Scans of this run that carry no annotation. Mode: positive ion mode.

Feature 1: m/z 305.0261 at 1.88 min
86.0988 (10), 98.0611 (10), 132.1019 (9), 155.9768 (23), 161.9667 (10), 165.9956 (15), 173.9851 (24), 175.0886 (13), 184.0076 (94), 185.0080 (16), 200.1037 (9), 215.9792 (100), 217.1345 (35), 217.9777 (15), 218.1422 (17), 241.0070 (11), 245.1288 (51), 246.1312 (14)

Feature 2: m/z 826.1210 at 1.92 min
146.0587 (5), 188.0696 (26), 189.0794 (8), 205.0977 (22), 260.0033 (4), 281.1225 (6), 288.1715 (4), 376.4421 (7), 400.0557 (5), 428.5182 (4), 507.2928 (5), 514.1661 (5), 521.2061 (4), 525.2595 (5), 604.0087 (4), 622.0281 (100), 623.0291 (13), 699.0807 (4)

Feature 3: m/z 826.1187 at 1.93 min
117.0681 (4), 187.0536 (4), 188.0700 (59), 205.0974 (38), 260.1262 (5), 314.1474 (5), 454.9529 (6), 535.7214 (4), 555.4611 (7), 563.0161 (5), 613.0687 (6), 622.0296 (100), 623.0347 (29), 651.3489 (6), 669.0257 (4), 697.1508 (5), 754.1021 (8), 801.0070 (4)

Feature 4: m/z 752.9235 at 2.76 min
155.0802 (22), 173.1264 (23), 215.1369 (100), 227.1063 (19), 243.1391 (25), 286.1747 (19), 316.1934 (21), 340.1613 (29), 344.1830 (63), 397.2099 (29), 415.2378 (32), 453.2428 (45), 588.2952 (32), 635.3483 (36), 636.3687 (31), 638.3533 (26), 653.3550 (29), 654.3699 (38)

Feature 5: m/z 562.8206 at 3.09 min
86.0968 (34), 120.0837 (27), 171.1498 (35), 199.1093 (44), 199.1472 (25), 217.1358 (24), 227.1031 (51), 229.1213 (32), 245.1260 (41), 306.1398 (28), 342.1798 (72), 344.1817 (100), 358.2104 (35), 427.2732 (33), 455.2657 (67), 456.2703 (41), 472.2954 (52), 555.3283 (27)

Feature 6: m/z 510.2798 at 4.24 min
117.0684 (8), 129.1053 (8), 132.1030 (7), 177.0526 (7), 224.0837 (7), 312.8778 (8), 318.8836 (7), 319.1945 (9), 323.9483 (8), 330.0312 (11), 359.4064 (12), 361.8203 (9), 397.2241 (8), 417.1885 (7), 456.2541 (13), 474.2682 (11), 492.2973 (7), 510.2773 (100)

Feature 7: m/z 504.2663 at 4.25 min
99.9912 (8), 106.9240 (6), 210.0863 (5), 223.0399 (6), 240.0885 (5), 254.9104 (6), 295.1720 (6), 320.0833 (6), 374.3642 (6), 388.6896 (8), 406.2384 (6), 424.2622 (6), 432.1353 (6), 450.2448 (6), 486.2011 (11), 486.2596 (31), 487.5658 (7), 504.2634 (100)

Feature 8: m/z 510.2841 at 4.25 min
97.9880 (7), 253.0068 (14), 261.0203 (11), 288.9163 (7), 291.9217 (8), 298.9855 (8), 309.7603 (10), 319.0618 (9), 340.1880 (11), 362.0195 (10), 390.0581 (9), 403.2159 (7), 417.2375 (7), 424.8199 (7), 474.2535 (31), 475.2585 (7), 493.2698 (7), 510.2784 (100)

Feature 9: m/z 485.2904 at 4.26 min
86.0970 (17), 121.1072 (21), 211.0126 (21), 227.0648 (17), 241.1701 (20), 253.1021 (17), 296.1931 (23), 337.2500 (19), 354.7563 (18), 359.1796 (15), 368.0757 (15), 397.0720 (18), 413.2653 (53), 414.2696 (30), 421.7107 (17), 425.8816 (20), 435.8846 (20), 470.2833 (100)

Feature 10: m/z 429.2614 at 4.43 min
92.0576 (6), 157.0262 (8), 160.9176 (6), 173.1334 (6), 175.1527 (5), 204.9401 (6), 217.0059 (6), 227.1863 (6), 231.1499 (7), 241.0450 (8), 266.8993 (6), 283.1690 (9), 294.0614 (10), 296.1649 (8), 337.1877 (13), 340.8967 (6), 413.2952 (6), 429.2662 (100)

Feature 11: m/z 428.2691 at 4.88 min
147.1157 (3), 159.1177 (4), 161.1319 (3), 199.1490 (4), 213.1653 (4), 227.1773 (3), 245.1526 (5), 247.1681 (2), 259.1693 (2), 261.1874 (3), 319.2427 (2), 337.2516 (4), 355.2632 (100), 356.2669 (26), 357.2674 (4), 373.2716 (4), 393.2106 (4), 411.2231 (8)

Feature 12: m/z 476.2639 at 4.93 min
195.1361 (6), 273.0765 (5), 319.2412 (5), 355.2621 (100), 356.2671 (22), 357.2687 (8), 411.2214 (6), 429.2202 (9), 432.2831 (19), 433.2850 (11), 437.2467 (6), 447.2383 (43), 448.2439 (10), 456.7461 (5), 457.2501 (6), 465.2564 (61), 466.2597 (18), 467.2520 (6)

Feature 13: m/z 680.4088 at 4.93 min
269.1458 (7), 355.2633 (100), 356.2647 (24), 373.2771 (26), 374.2731 (16), 380.2234 (6), 401.2441 (6), 428.2757 (5), 432.2720 (7), 437.2763 (8), 447.2385 (5), 465.2501 (11), 605.9041 (6), 618.2565 (6), 624.4245 (7), 632.9190 (15), 633.4067 (7), 651.4041 (5)

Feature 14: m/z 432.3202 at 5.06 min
120.0922 (75), 147.1199 (66), 159.0812 (61), 159.1192 (100), 202.9123 (70), 212.1546 (59), 215.1737 (58), 228.0498 (56), 239.1840 (78), 243.1721 (78), 286.8807 (64), 290.9411 (62), 340.8657 (89), 372.1683 (55), 375.0977 (70), 409.0641 (66), 414.2860 (62), 415.2968 (55)

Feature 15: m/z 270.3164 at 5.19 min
142.0739 (24), 160.9256 (28), 172.0022 (30), 186.2200 (100), 187.2327 (39), 197.9516 (18), 213.1440 (28), 214.9089 (17), 217.0461 (23), 219.0916 (22), 220.0472 (19), 222.0547 (19), 256.2778 (22)

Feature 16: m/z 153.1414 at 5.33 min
79.0537 (9), 84.9569 (9), 96.0837 (24), 98.0587 (11), 98.0859 (7), 124.0307 (11), 125.1056 (8), 126.8388 (5), 144.9975 (9), 153.1395 (100)

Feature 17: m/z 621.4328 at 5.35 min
125.9907 (6), 270.0018 (7), 289.9430 (10), 291.9387 (5), 309.9551 (7), 331.9557 (7), 353.9553 (5), 354.9472 (5), 393.9692 (18), 413.9774 (14), 415.9688 (12), 455.9893 (18), 475.9985 (17), 477.0013 (6), 477.9891 (31), 540.0067 (100), 541.0141 (18), 558.0178 (22)

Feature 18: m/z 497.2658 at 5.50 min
80.9462 (11), 83.0604 (14), 140.9734 (12), 152.0283 (9), 179.0295 (15), 180.9596 (9), 224.9257 (10), 238.2656 (9), 304.9197 (11), 323.9127 (8), 326.3913 (11), 333.9359 (8), 342.2964 (12), 437.1951 (100), 438.2017 (23), 439.2046 (9), 453.2620 (16), 471.1734 (10)

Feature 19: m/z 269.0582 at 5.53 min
95.0492 (26), 98.9841 (18), 103.1296 (16), 107.0918 (23), 110.9817 (31), 119.0840 (14), 120.0787 (14), 124.9518 (18), 133.1033 (17), 134.1143 (17), 152.8983 (16), 178.9249 (15), 185.1735 (16), 186.2204 (100), 187.2206 (18), 196.1091 (18), 245.1051 (25)

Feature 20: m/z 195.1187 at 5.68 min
84.9600 (5), 95.0511 (18), 95.0828 (3), 96.0783 (5), 97.0286 (7), 107.0504 (57), 109.9320 (5), 118.9448 (9), 135.0443 (100), 136.0459 (6), 136.9342 (6), 152.9071 (12)

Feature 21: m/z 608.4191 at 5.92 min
195.1407 (3), 249.1877 (3), 275.2000 (2), 339.2707 (3), 357.2794 (100), 358.2817 (26), 359.2872 (4), 403.2698 (5), 403.7674 (3), 412.2698 (3), 431.2474 (15), 432.2522 (5), 449.2584 (23), 450.2646 (7), 467.2678 (11), 468.2667 (3), 599.9236 (2), 608.4189 (3)

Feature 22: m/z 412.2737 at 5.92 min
135.1190 (4), 147.1181 (4), 149.1297 (4), 161.1319 (4), 167.1053 (4), 175.1490 (4), 181.1221 (4), 195.1368 (7), 215.1824 (5), 221.1520 (4), 247.1737 (4), 261.1844 (4), 263.2025 (4), 289.2148 (4), 339.2652 (12), 357.2781 (100), 358.2836 (20), 395.2285 (9)

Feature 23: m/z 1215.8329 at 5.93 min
431.2577 (4), 437.2646 (9), 823.5385 (100), 824.5437 (47), 825.5452 (15), 826.5435 (3), 827.5336 (2), 829.5540 (20), 830.5541 (3)

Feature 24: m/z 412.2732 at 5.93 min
107.0873 (5), 135.1152 (5), 161.1374 (6), 177.1650 (4), 189.1650 (5), 195.1384 (9), 209.1570 (4), 243.1788 (4), 243.2097 (10), 247.1702 (7), 261.1777 (4), 275.2005 (6), 301.2177 (5), 339.2666 (6), 357.2792 (100), 358.2863 (15), 395.2214 (6), 396.2254 (4)

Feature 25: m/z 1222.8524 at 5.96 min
437.2644 (53), 438.2672 (16), 439.2707 (3), 824.5366 (5), 825.5432 (5), 826.5497 (4), 827.5411 (4), 829.5546 (100), 830.5607 (51), 831.5634 (15), 832.5524 (2)

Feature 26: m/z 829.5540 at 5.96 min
184.0751 (5), 357.2801 (6), 415.2813 (13), 433.2547 (2), 433.2936 (5), 437.1939 (30), 437.2643 (100), 438.2058 (9), 438.2728 (24), 455.2790 (3), 469.2790 (2), 627.3930 (3), 635.8811 (2), 758.5088 (4), 824.0555 (4), 825.5353 (4), 829.5579 (6)

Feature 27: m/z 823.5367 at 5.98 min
357.2874 (6), 387.2001 (4), 415.2858 (17), 431.2486 (13), 432.2473 (5), 437.2635 (21), 439.2782 (4), 449.2591 (9), 450.2666 (5), 467.2756 (6), 468.2668 (5), 533.7646 (4), 609.8710 (7), 627.3978 (5), 627.8811 (4), 627.9196 (6), 628.8904 (4), 823.5377 (100)

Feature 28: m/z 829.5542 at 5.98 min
184.0728 (9), 415.2786 (8), 416.2846 (5), 433.2962 (4), 436.1817 (3), 437.1900 (28), 437.2663 (100), 437.6505 (3), 438.1924 (8), 438.2680 (30), 439.2708 (6), 455.2756 (4), 554.8345 (2), 627.3930 (3), 775.5251 (3), 825.5659 (3), 826.5392 (3), 829.5568 (10)

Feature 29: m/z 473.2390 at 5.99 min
80.9478 (39), 82.9438 (28), 84.0806 (15), 90.9785 (12), 188.2159 (13), 206.8832 (16), 327.1583 (16), 395.2252 (32), 413.2302 (31), 414.2416 (20), 415.2830 (100), 422.2457 (13), 431.2466 (44), 433.2882 (13), 437.2601 (55), 438.2788 (20), 449.2614 (25), 450.2604 (13)

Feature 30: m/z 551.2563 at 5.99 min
140.0726 (16), 158.9635 (11), 175.1477 (8), 256.9019 (6), 270.1003 (8), 289.2084 (10), 413.2310 (9), 431.2413 (7), 431.4304 (7), 434.2976 (7), 437.2616 (100), 438.2764 (15), 439.2751 (9), 449.2402 (10), 450.2681 (11), 490.1926 (7), 505.2493 (9), 508.9859 (7)

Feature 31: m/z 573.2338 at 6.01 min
162.1002 (8), 194.8602 (10), 230.9145 (8), 309.1089 (8), 321.2593 (10), 422.2383 (8), 431.2425 (12), 437.2609 (100), 438.2790 (17), 439.2684 (8), 444.9888 (11), 449.2503 (18), 471.2469 (8), 505.2551 (10), 506.2549 (17), 523.1815 (12), 531.1945 (13), 550.1917 (9)

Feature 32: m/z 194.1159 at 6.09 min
93.0694 (6), 94.0644 (4), 107.0493 (30), 108.0522 (8), 110.0592 (4), 135.0451 (100), 136.0467 (14), 137.9648 (6), 139.0831 (4), 152.1090 (10), 194.1188 (14)

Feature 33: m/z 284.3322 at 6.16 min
84.9587 (73), 86.0095 (100), 128.1054 (44), 135.1148 (56), 182.9066 (81), 195.0682 (69), 207.9545 (96), 228.1616 (83), 243.1358 (75), 243.2646 (44), 282.2762 (48)

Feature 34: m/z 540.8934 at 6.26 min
130.1487 (9), 164.9209 (7), 173.0166 (6), 173.0993 (6), 200.9519 (36), 202.9601 (9), 224.8867 (9), 252.2725 (21), 256.2646 (10), 264.2681 (100), 265.2750 (7), 292.8817 (7), 308.2238 (9), 404.9706 (7), 421.1446 (7), 453.2567 (11), 538.3333 (12), 539.2161 (6)

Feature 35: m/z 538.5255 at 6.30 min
90.9810 (4), 96.0794 (4), 128.9595 (5), 158.9748 (6), 192.0586 (5), 200.9546 (22), 206.9657 (6), 210.9035 (4), 226.9465 (7), 242.9358 (4), 252.2718 (11), 264.2681 (100), 265.2770 (17), 266.2804 (4), 282.2784 (14), 310.9274 (7), 336.8629 (4), 397.3712 (3)

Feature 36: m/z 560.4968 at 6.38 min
103.9804 (9), 149.0955 (7), 177.0557 (10), 217.0791 (9), 230.9605 (7), 251.1189 (7), 265.1052 (9), 270.8836 (8), 293.1191 (7), 315.0328 (13), 336.1302 (9), 392.3233 (6), 409.0959 (8), 431.2200 (8), 489.2729 (9), 502.9651 (6), 539.0334 (7), 560.5038 (100)

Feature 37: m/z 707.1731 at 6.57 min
86.0984 (13), 87.1016 (8), 90.9753 (10), 184.0748 (100), 184.8930 (8), 218.9213 (8), 246.9949 (6), 298.0807 (8), 332.9127 (7), 363.9293 (8), 394.9112 (7), 535.5274 (6), 540.1349 (6), 573.2462 (6), 598.5533 (6), 605.5140 (8), 652.8275 (10), 707.1766 (49)

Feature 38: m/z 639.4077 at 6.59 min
90.9771 (8), 142.9387 (12), 158.9631 (9), 199.0001 (18), 252.8760 (11), 264.2661 (11), 282.2758 (10), 282.8737 (11), 301.1405 (8), 327.1261 (8), 367.9067 (9), 368.9439 (8), 378.9122 (8), 412.2120 (10), 521.2995 (13), 606.3784 (8), 621.6548 (8), 639.4109 (100)

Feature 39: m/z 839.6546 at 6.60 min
158.9650 (22), 184.0777 (55), 187.0898 (14), 193.0771 (11), 226.9515 (100), 303.0373 (13), 364.8618 (13), 400.8351 (11), 422.8291 (11), 430.8405 (13), 430.9180 (26), 654.6187 (16), 656.5986 (28), 657.6080 (12), 778.6042 (11), 779.6134 (23), 780.5922 (51), 781.5914 (20)

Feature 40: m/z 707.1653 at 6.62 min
98.9827 (9), 109.1004 (8), 149.1305 (8), 158.9702 (8), 162.0802 (8), 184.0751 (100), 184.8895 (9), 185.0760 (13), 200.9530 (11), 226.8907 (8), 226.9499 (8), 355.1176 (8), 436.8852 (10), 437.1964 (12), 578.8543 (10), 619.5299 (11), 704.4422 (8), 707.1646 (25)

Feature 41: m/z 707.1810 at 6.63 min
124.9999 (10), 134.9705 (6), 184.0747 (100), 200.9563 (21), 226.9539 (15), 229.1107 (6), 305.8967 (7), 309.9887 (6), 345.2491 (14), 353.2884 (9), 389.8494 (6), 433.1740 (6), 441.9518 (8), 525.6981 (6), 571.4139 (7), 574.2265 (6), 704.4249 (6), 707.1721 (21)

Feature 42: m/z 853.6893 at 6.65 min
128.9510 (15), 158.9662 (12), 174.9507 (28), 184.0757 (18), 200.9517 (15), 204.0892 (13), 226.9549 (14), 378.9135 (10), 379.9122 (16), 514.8885 (17), 670.6091 (100), 671.6176 (51), 672.6155 (13), 672.9167 (11), 794.6039 (88), 795.5967 (27), 796.6096 (12), 851.5603 (23)

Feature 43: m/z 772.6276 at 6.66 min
128.9554 (21), 158.9648 (11), 184.0749 (100), 226.8887 (12), 226.9530 (88), 252.2775 (16), 264.2699 (49), 294.9445 (13), 296.8743 (13), 328.3244 (12), 362.8493 (27), 362.9251 (34), 430.8453 (15), 431.9165 (12), 514.9656 (12), 573.2378 (13), 574.5565 (14), 754.5986 (13)

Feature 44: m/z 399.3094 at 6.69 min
84.0882 (6), 109.0302 (6), 148.0430 (12), 184.0724 (13), 184.8977 (6), 213.0163 (5), 237.1155 (8), 262.8824 (9), 264.2674 (9), 277.0409 (8), 397.2708 (7), 399.3105 (100)

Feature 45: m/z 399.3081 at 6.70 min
101.0595 (6), 128.9519 (5), 160.0911 (8), 162.9943 (6), 184.0690 (5), 199.0738 (8), 264.1274 (5), 264.2679 (16), 267.0791 (5), 283.2609 (5), 329.2489 (4), 381.2359 (6), 396.4032 (5), 399.3074 (100)

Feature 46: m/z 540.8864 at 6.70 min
79.0508 (3), 109.1014 (4), 121.1037 (3), 200.9522 (28), 252.2718 (10), 252.8764 (2), 256.2670 (6), 257.2698 (3), 264.2686 (100), 265.2716 (21), 266.2769 (2), 282.2781 (24), 283.2766 (5), 311.2899 (4), 320.8596 (3), 465.2556 (3), 507.7302 (2), 538.3351 (3)

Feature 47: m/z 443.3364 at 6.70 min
86.0963 (11), 113.0745 (9), 175.0722 (11), 183.1596 (10), 184.2074 (7), 235.1297 (11), 237.0501 (10), 337.2375 (9), 343.1245 (10), 369.3596 (5), 383.3336 (9), 384.9641 (8), 428.2186 (5), 440.4197 (14), 441.2912 (6), 443.3334 (100)

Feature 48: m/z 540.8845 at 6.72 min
82.0643 (6), 95.0890 (3), 200.9526 (26), 226.9522 (3), 252.2713 (9), 253.2760 (5), 256.2650 (12), 257.2304 (2), 263.2772 (2), 263.8518 (3), 264.2686 (100), 265.2761 (16), 266.2742 (5), 282.2782 (11), 283.2844 (7), 284.2797 (6), 294.8616 (4), 520.5126 (3)

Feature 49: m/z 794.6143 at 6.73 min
86.0943 (14), 90.9767 (8), 140.0748 (8), 184.0775 (16), 197.0583 (8), 250.8628 (9), 251.1243 (8), 266.9575 (8), 316.1937 (8), 320.8637 (20), 341.2842 (8), 377.1873 (7), 443.9822 (8), 456.8387 (24), 484.3391 (8), 512.3091 (9), 542.5071 (8), 794.6105 (100)

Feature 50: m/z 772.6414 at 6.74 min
86.0957 (14), 90.9778 (12), 158.9639 (29), 184.0732 (100), 185.0793 (14), 200.9518 (26), 226.9511 (81), 252.2717 (16), 264.2697 (99), 265.2697 (17), 362.9282 (14), 425.2674 (12), 430.8413 (12), 430.9073 (22), 434.1342 (12), 564.8275 (11), 574.5504 (13), 592.5609 (13)

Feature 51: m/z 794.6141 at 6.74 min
109.1036 (7), 125.1318 (7), 175.0937 (6), 184.0738 (23), 185.0787 (6), 226.9569 (9), 320.8607 (8), 322.9540 (8), 342.8760 (6), 355.2575 (6), 391.2460 (6), 405.2478 (7), 437.2817 (8), 455.2106 (6), 518.2108 (6), 524.8224 (8), 614.5590 (7), 794.6071 (100)

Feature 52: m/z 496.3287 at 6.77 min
83.0613 (11), 90.9777 (56), 158.1536 (10), 158.9630 (100), 184.8997 (7), 185.8881 (7), 226.8764 (8), 226.9505 (68), 252.8727 (7), 362.9232 (8), 365.3376 (11), 369.3676 (8), 372.2541 (10), 433.3077 (8), 493.1812 (8), 494.4814 (19), 494.5541 (13), 496.3302 (80)

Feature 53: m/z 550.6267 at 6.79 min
82.9435 (9), 151.1131 (9), 158.9594 (9), 210.0542 (15), 243.0397 (13), 252.2659 (9), 257.0967 (9), 264.2654 (9), 297.9077 (8), 371.2480 (8), 391.1318 (8), 393.1872 (7), 437.2459 (11), 485.1107 (7), 547.3856 (6), 547.5146 (15), 548.4708 (7), 550.6226 (100)

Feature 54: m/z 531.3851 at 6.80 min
90.9762 (20), 121.1006 (8), 127.1135 (8), 128.9537 (7), 133.0883 (7), 142.1222 (16), 158.9615 (11), 184.8891 (21), 201.9532 (7), 226.9537 (8), 246.1234 (9), 283.2548 (22), 284.8541 (8), 291.2265 (6), 496.8504 (11), 513.0677 (10), 524.3492 (7), 531.3883 (100)

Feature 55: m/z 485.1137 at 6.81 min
103.0106 (9), 120.9851 (13), 128.9530 (10), 133.1000 (8), 148.0007 (8), 189.1315 (8), 200.2101 (9), 227.1976 (8), 232.9219 (8), 262.8725 (10), 274.1506 (8), 284.2641 (7), 348.2980 (8), 353.2576 (8), 437.2667 (15), 438.2584 (15), 455.2686 (14), 485.1084 (100)

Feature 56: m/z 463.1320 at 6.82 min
119.0898 (12), 207.0410 (13), 222.1538 (13), 223.0664 (55), 225.0464 (36), 226.0431 (18), 226.9533 (27), 227.0311 (23), 228.0252 (13), 267.9962 (12), 281.0520 (45), 283.0576 (23), 299.0613 (100), 300.0651 (30), 301.0677 (20), 309.1665 (12), 355.0727 (13), 396.2676 (15)

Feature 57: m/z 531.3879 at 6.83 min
90.9773 (91), 158.9650 (100), 186.8844 (40), 198.9580 (51), 199.9369 (44), 226.9501 (41), 243.1147 (44), 262.8750 (62), 283.2655 (57), 284.2711 (38), 289.1729 (45), 356.0588 (45), 393.2698 (43), 443.1408 (38), 446.2743 (44), 527.3164 (58), 528.5474 (43), 529.3932 (42)

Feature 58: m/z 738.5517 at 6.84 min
90.9758 (5), 184.0744 (9), 200.9534 (10), 216.9447 (4), 226.9523 (12), 264.9253 (5), 284.8224 (5), 310.9253 (5), 352.8268 (4), 362.9254 (5), 558.4861 (7), 673.5108 (7), 673.5834 (4), 675.4401 (4), 682.4872 (8), 683.4899 (5), 735.4904 (14), 738.5471 (100)

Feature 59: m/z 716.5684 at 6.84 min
86.0951 (12), 174.9527 (11), 184.0732 (100), 200.9505 (7), 242.9399 (10), 252.2650 (12), 253.2732 (7), 264.2697 (60), 265.2744 (20), 282.2790 (15), 310.9357 (7), 378.9181 (22), 514.8947 (8), 518.4915 (25), 519.4931 (13), 536.5047 (12), 577.5025 (8), 698.5596 (7)

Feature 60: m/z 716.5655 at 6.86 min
174.9534 (10), 184.0737 (63), 226.9510 (13), 252.2708 (38), 252.8795 (8), 253.2675 (12), 264.2678 (100), 265.2705 (14), 272.2605 (10), 282.2779 (11), 310.9344 (13), 378.9178 (18), 518.4762 (18), 520.5038 (10), 536.4988 (10), 577.5040 (7), 698.5610 (10), 715.0312 (7)

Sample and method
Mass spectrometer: maXis
Study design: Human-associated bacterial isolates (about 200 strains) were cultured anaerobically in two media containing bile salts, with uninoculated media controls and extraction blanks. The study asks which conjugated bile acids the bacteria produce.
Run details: extract: methanol; medium: fecal culture medium with bile salts; run type: medium control; strain: Bifidobacterium breve JCP7499; time: 72 h anaerobic incubation; method: polar C18 reverse phase, positive ESI, maXis Q-ToF
Title: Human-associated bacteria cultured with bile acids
